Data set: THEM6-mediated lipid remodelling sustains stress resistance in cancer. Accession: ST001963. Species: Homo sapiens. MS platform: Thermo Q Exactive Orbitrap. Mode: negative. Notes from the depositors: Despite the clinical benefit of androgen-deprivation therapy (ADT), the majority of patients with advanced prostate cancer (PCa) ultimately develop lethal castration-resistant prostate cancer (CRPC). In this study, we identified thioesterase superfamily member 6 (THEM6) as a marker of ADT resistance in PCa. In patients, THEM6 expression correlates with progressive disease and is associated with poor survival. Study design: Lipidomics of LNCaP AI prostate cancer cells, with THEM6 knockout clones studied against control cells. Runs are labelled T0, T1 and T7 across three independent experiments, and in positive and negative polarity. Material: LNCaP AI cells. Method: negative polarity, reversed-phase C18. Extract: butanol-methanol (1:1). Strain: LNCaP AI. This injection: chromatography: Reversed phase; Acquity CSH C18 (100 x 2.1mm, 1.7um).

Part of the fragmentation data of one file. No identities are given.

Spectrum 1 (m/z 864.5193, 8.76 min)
140.0118:436
281.2487:3989
305.2489:10000
306.2516:363
478.2941:562
766.5419:2162

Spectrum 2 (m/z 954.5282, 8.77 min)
78.9588:2727
96.9696:10000
176.9357:1471
194.9465:1124

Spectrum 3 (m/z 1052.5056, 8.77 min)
78.9587:3757
96.9696:10000
140.8787:344
176.9360:2588
194.9466:2443
453.8081:382
534.4611:365
621.3014:399
856.5518:812
912.7557:456

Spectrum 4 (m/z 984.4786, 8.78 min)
78.9584:1266
84.8988:522
96.9693:2759
216.9265:625
281.2483:4021
305.2491:10000
554.7188:693
766.5430:3406
886.4975:2048

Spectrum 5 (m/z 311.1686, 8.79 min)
51.9538:93
104.0513:112
124.9668:115
183.0119:262
253.0893:112
311.1688:10000

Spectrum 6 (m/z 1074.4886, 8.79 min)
78.9587:1556
93.0245:680
96.9696:5195
198.9173:6533
216.9279:10000
248.1595:778
1058.7307:933

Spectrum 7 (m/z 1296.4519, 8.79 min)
96.9698:3022
148.8125:690
153.8797:768
198.9179:4644
216.9279:10000
287.2559:693
311.7977:747
314.9066:1119
422.3560:709
558.5900:808
739.3027:909
808.7147:912
1131.6520:927
1291.2319:917

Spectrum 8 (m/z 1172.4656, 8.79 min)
96.9696:2642
123.1402:688
133.1658:584
198.9176:4590
216.9286:10000
236.8282:709
247.0268:742
314.9022:682
456.8367:781

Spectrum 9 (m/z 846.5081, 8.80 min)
66.9719:850
78.9587:1066
137.9697:993
176.8306:902
182.9390:971
193.8719:881
193.8905:1002
204.9277:942
266.7117:1023
285.2590:1431
301.2155:1220
303.2314:1752
329.2485:10000
331.8119:992
332.7139:989
335.7569:974
595.1714:1013
748.5355:5767

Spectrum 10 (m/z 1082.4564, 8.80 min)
82.0736:1185
90.0832:1219
96.9694:3157
150.8391:1438
155.8020:1208
216.9291:2869
305.2482:10000
395.9104:1620
551.3510:1687
647.0649:1630
766.5466:2314
886.4996:7637
1056.7178:1619

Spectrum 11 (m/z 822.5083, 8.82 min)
78.9587:570
279.2336:1652
305.2488:10000
436.2839:744
724.5303:2299

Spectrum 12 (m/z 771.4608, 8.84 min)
78.9587:2654
96.9603:678
96.9698:403
152.9957:5112
253.2176:598
255.2332:10000
281.2487:7822
282.2527:566
283.2641:422
286.0858:432
391.2249:3589
409.2354:696
417.2424:848
464.2887:468
673.4851:4036

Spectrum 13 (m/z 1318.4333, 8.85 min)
94.9143:991
216.9279:2610
300.8661:7461
318.8766:10000
336.8865:3799
1112.6017:1514

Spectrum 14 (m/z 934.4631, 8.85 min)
78.9586:1031
96.9695:2651
198.9181:1152
216.9281:1061
255.2329:4070
281.2485:10000
283.2621:463
419.2579:420
716.5298:3679
727.5270:333
836.4810:2440

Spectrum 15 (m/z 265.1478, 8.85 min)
96.9601:2896
129.8318:100
153.8934:142
265.1479:10000

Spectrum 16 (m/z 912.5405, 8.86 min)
78.9586:1016
96.9602:989
96.9698:1144
147.0664:732
152.9959:4453
191.2298:884
255.2333:782
281.2486:4412
283.2639:10000
307.2652:1735
308.9695:761
378.7137:781
419.2582:3159
437.2698:896
605.6357:833
716.5290:1733
727.5284:4705
814.5650:3201

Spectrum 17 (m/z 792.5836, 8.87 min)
141.0330:779
181.9733:658
199.1139:727
241.2166:695
255.2334:4553
260.8238:669
269.2485:10000
305.2492:1495
331.2625:889
732.5582:1039

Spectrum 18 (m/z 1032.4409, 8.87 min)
78.9586:1103
90.0505:828
96.9696:4438
152.9956:1216
198.9182:4402
216.9294:5942
238.8194:839
255.2337:3420
281.2493:10000
600.9161:818
647.7986:842
716.5224:4480
836.4822:8101

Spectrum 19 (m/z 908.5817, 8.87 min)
71.0334:332
78.9588:3184
96.9696:10000
239.1017:366
323.3692:358
673.9033:377

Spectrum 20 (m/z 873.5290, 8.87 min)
112.9856:1761
115.0859:1403
128.9198:1606
159.1019:1437
206.2313:1487
281.2479:10000
283.2632:2385
305.2494:2688
328.1210:1532
338.6811:1447
405.2791:1646
775.5501:7456

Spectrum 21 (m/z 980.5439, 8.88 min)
78.9587:2502
96.9696:10000
176.9357:1500
194.9468:946
882.5679:482

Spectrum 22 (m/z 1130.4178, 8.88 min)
90.0745:2295
117.0826:1957
213.8535:2600
216.9280:10000
251.0528:2489
281.2490:4497
399.2315:2642
442.9291:2324
716.5226:8755
836.4869:8828
891.0779:2839
1010.8190:2617

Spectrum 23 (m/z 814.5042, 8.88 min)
78.9587:1175
96.9696:343
152.9959:2289
253.2174:343
255.2332:3730
281.2489:10000
282.2516:356
283.2645:4331
307.2647:1406
419.2575:1454
437.2681:626
452.2785:342
716.5258:2150
727.5306:1355

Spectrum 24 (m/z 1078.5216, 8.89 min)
78.9587:3354
96.9696:10000
176.9358:1837
194.9469:2301
882.5690:1698

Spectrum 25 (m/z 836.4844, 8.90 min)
78.9586:445
96.9695:1181
253.2159:317
255.2330:3862
281.2487:10000
471.9456:357
716.5279:2275

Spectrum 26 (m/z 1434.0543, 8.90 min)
255.2326:3230
281.2485:10000
452.2800:362
683.4775:330
716.5233:4929
815.1068:340

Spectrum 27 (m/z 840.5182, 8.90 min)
78.9587:451
152.9959:784
281.2487:10000
309.2803:392
335.2958:800
337.3116:388
742.5408:1418
753.5446:529

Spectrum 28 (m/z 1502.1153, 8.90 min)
110.6081:445
118.9237:343
176.5343:393
182.6950:405
255.2328:2751
281.2488:10000
308.9649:391
542.3549:421
701.2820:477
716.5283:4297
1414.0695:468

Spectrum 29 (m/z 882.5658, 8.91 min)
78.9587:3130
96.9696:10000
281.2485:434

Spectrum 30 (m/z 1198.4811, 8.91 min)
96.9695:1379
133.1568:842
174.9949:875
186.9232:867
198.9179:4202
205.8938:834
216.9289:10000
347.9042:975
400.7762:938
1043.9719:1278

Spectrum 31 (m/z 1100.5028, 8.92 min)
78.9585:1206
96.9694:4578
166.8645:906
198.9180:9082
201.8191:964
216.9285:10000
272.0121:1001
310.1211:955
372.7645:863

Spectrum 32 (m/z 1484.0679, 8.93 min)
103.1216:921
218.0524:1116
253.2167:1216
255.2338:3713
281.2491:10000
283.2640:5317
303.2320:9268
557.3286:1138
647.0043:1030
699.6719:1066
716.5231:2286
766.5406:6162
843.7738:1357
1403.4664:1210

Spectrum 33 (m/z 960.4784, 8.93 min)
78.9586:486
96.9696:1414
198.9176:438
216.9272:510
281.2490:10000
690.0847:322
708.9379:323
742.5451:2581
862.4988:1265
950.6641:307

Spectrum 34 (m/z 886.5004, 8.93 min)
75.0669:371
87.9275:417
96.9695:880
133.0126:401
246.7304:406
259.2431:609
283.2650:5410
303.2327:10000
325.1802:435
398.3280:407
407.0344:406
487.2735:452
596.2665:544
747.9485:466
766.5431:2174

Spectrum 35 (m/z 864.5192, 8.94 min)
140.0117:506
196.0384:395
259.2432:733
283.2643:4888
303.2331:10000
304.2362:320
480.3101:698
766.5419:2974

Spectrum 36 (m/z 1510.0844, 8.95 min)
140.0111:311
259.2421:420
281.2487:10000
283.2648:2805
303.2330:5435
742.5407:2742
766.5374:2942

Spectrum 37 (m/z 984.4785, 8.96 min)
78.9587:1595
96.9694:2329
119.9027:344
182.8551:356
198.9180:873
199.1341:396
283.2641:4727
303.2328:10000
376.6889:373
480.3113:494
593.2215:464
627.4446:441
766.5416:5781
886.5035:3030

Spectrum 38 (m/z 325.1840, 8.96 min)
78.8915:132
95.1071:126
183.0664:121
227.9947:118
325.1842:10000

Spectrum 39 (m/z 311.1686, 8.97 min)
149.0974:96
182.0443:93
183.0122:195
262.1476:91
291.9485:96
311.1689:10000

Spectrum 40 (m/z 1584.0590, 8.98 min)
134.2359:312
136.0905:324
144.8605:385
276.2392:413
281.2485:10000
320.2245:460
354.3149:455
417.5629:466
452.4695:560
742.5435:6299

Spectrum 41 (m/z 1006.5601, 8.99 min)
78.9588:2988
87.9216:610
96.9695:10000
110.8410:667
129.9646:718
176.9363:1431
194.9459:1159
294.1905:770
303.2351:851
651.4252:868
915.5801:842

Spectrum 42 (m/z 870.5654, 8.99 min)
78.9586:3403
96.9695:10000
115.1033:812
146.9567:606
153.9002:864
191.8620:661
198.1046:748
225.1743:634
274.8171:643
409.1707:637

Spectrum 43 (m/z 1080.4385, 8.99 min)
78.9587:869
96.9694:2612
97.9718:601
105.0149:639
176.9354:683
198.9187:2255
216.9280:2898
240.2402:693
281.2486:10000
318.8748:1176
551.4223:819
708.2224:757
742.5367:2859
862.5009:1464
964.4567:776

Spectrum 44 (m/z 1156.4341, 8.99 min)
196.9512:1522
198.9182:1914
216.9282:10000
281.2487:8159
314.9050:2556
362.2795:1709
442.8052:1609
742.5433:9062
862.4976:9272
1005.5008:1654

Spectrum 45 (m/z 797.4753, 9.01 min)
78.9587:2357
96.9603:1294
122.0556:525
143.0000:609
152.9958:4490
281.2204:727
281.2487:10000
282.0570:509
294.9777:547
417.2419:4233
435.2550:925
692.4169:605
699.4933:2842

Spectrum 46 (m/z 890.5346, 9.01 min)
74.9722:673
74.9988:679
78.9586:1509
87.9395:806
96.9694:1143
152.9956:721
182.0224:756
196.0383:942
198.8837:809
241.0120:1316
283.2641:9512
284.2685:1388
303.2335:9971
305.2479:7759
307.2635:5830
309.2797:3955
329.2483:10000
792.5543:7930

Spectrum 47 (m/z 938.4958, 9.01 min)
96.9696:2399
155.1596:651
231.9151:651
281.2487:10000
320.3238:584
487.4267:598
490.1366:684
668.4308:679
742.5423:3623
767.8635:705

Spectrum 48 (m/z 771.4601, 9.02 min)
74.8986:313
78.9585:2776
96.9599:1328
96.9699:457
152.0240:350
152.9958:6440
255.2330:10000
281.2483:6748
283.2647:487
338.7228:360
391.2266:3833
409.2365:762
417.2411:2227
435.2534:529
530.6879:398
673.4836:5039

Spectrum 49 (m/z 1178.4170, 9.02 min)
96.9698:1199
198.9178:1418
208.9684:1146
216.9285:5073
281.2482:10000
300.8682:2603
318.8766:2546
336.8863:2131
351.1021:1311
603.1436:1350
700.1689:1359
716.6481:1410
742.5412:7002
982.4752:2269
995.6806:1383
1024.2938:1527

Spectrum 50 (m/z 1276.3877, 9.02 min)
187.8014:1699
198.9164:2542
216.9288:3821
239.7740:1696
281.2486:9043
300.8661:10000
318.8771:7051
336.8870:7593
446.7098:1906
477.4175:1838
541.1623:2079
629.0565:1998
742.5441:4023
964.4542:6597
982.4590:3972
1140.3965:2032

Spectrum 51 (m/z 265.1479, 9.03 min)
96.9601:3110
265.1479:10000

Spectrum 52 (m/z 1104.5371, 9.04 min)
78.9587:4016
90.0434:1048
96.9697:10000
176.9360:1355
194.9476:1858
386.0901:964
822.5417:1164
852.0624:1112

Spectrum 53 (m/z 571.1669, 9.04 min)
473.1902:10000
474.1885:434
491.1967:409

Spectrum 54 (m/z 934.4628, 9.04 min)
73.0892:676
78.9588:1765
96.9695:3574
150.1282:803
198.9182:1626
253.2177:10000
281.2480:1750
283.2635:3323
443.4595:1003
541.3235:952
716.5264:6064
836.4927:1389

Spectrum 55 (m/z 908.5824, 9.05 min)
78.9586:2964
81.0147:392
96.9695:10000
175.0107:444
532.7460:459
680.8023:803
824.1054:562

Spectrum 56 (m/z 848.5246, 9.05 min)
69.0834:514
69.9483:506
305.2498:5381
331.2650:10000
436.2811:693
525.4522:638
750.5407:4387
770.0928:757
799.5545:849

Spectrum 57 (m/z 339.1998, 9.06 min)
57.9811:206
201.0275:233
339.1999:10000

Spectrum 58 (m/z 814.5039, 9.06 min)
78.9587:874
96.9695:662
140.0118:352
152.9958:1407
253.2174:10000
255.2325:901
279.2334:479
281.2487:2075
283.2643:4543
305.2486:1873
307.2639:596
311.2951:1135
419.2565:513
447.2876:364
480.3103:445
716.5250:2664
727.5281:916
754.5783:401

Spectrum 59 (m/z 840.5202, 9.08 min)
78.9588:1431
96.9696:2137
152.9958:2019
253.2175:673
255.2333:522
279.2329:2474
281.2488:10000
283.2646:2791
305.2493:840
307.2646:1262
309.2792:312
333.2804:656
337.3117:1008
419.2580:581
473.3047:354
478.2928:402
742.5415:2615
753.5463:1110

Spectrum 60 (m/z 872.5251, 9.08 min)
78.9588:840
96.9698:1628
140.0120:462
196.0391:353
229.1972:737
233.8811:419
242.0185:391
283.2422:5527
327.2328:10000
328.2370:488
446.3030:1371
464.3146:3386
542.4683:416
774.5472:4978
801.1405:386

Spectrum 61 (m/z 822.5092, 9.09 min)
78.9589:334
96.9696:434
305.2489:10000
306.2533:446
418.2734:428
436.2836:1263
724.5305:2303

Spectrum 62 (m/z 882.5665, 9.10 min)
71.0142:638
78.9586:4312
96.9697:10000
281.2497:832
305.2486:2715
307.2643:1377
309.2809:2815

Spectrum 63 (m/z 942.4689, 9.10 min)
78.9586:862
96.9696:1606
198.9174:1180
216.9279:604
305.2489:10000
436.2841:1127
724.5318:3574
844.4886:1691

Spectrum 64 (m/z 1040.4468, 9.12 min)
78.9586:1283
96.9696:2593
198.9183:3186
216.9285:5469
305.2488:10000
724.5298:5049
844.4931:6685

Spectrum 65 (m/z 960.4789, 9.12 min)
78.9587:948
86.0994:410
96.9695:2764
120.8336:509
198.9189:1843
216.9286:1162
279.2329:5420
281.2484:10000
283.2646:1094
742.5444:5747
743.5449:702
819.5856:557
862.5086:2329
922.4558:592

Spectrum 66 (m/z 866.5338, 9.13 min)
78.9587:1447
96.9695:1520
152.9956:2275
279.2326:626
281.2486:7842
305.2475:557
307.2643:10000
309.2811:1471
337.3117:1714
361.3099:511
363.3257:344
504.3012:312
583.6364:300
768.5549:3369
779.5640:1166

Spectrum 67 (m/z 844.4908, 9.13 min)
78.9588:355
96.9695:904
196.0379:315
281.2484:4819
295.2641:1906
305.2490:10000
418.2762:303
436.2835:1300
724.5256:1980
784.5903:995

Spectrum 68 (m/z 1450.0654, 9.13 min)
305.2489:10000
436.2826:1337
649.0839:346
724.5312:4001
800.2145:315
1267.1088:367

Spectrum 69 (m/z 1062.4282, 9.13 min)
78.9588:2446
96.9696:4514
159.9030:1162
198.9181:2146
241.9520:1368
290.1311:1182
300.8641:2219
305.2488:10000
318.8781:2006
342.2683:1498
680.9972:1395
724.5337:7441
844.4858:1530
917.3153:1396
946.4384:2722

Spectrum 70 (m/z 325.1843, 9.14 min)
66.9007:67
111.1031:68
183.0117:161
204.0155:74
260.0480:84
280.0718:81
325.1844:10000

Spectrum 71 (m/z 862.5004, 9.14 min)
60.0067:1492
60.0535:1417
72.0593:1276
116.8522:1416
283.2640:7598
303.2334:10000
432.3451:1702
595.6412:1672
666.1547:1766

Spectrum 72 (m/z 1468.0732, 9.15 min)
147.1440:1118
166.1622:1117
267.9336:1320
279.2328:2229
281.2488:5308
305.2481:10000
308.9242:1099
323.2365:988
345.3698:1116
361.6834:1036
724.5276:2534
1218.2820:1348

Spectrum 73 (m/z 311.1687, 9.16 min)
91.3244:269
149.0979:70
183.0121:247
311.1689:10000

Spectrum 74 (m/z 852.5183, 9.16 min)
96.0084:438
139.1488:465
269.2486:2141
283.2646:3926
291.2332:10000
305.2478:7690
542.0320:529
546.4390:613
548.0462:577
583.1508:532
736.4480:562
754.5455:4973
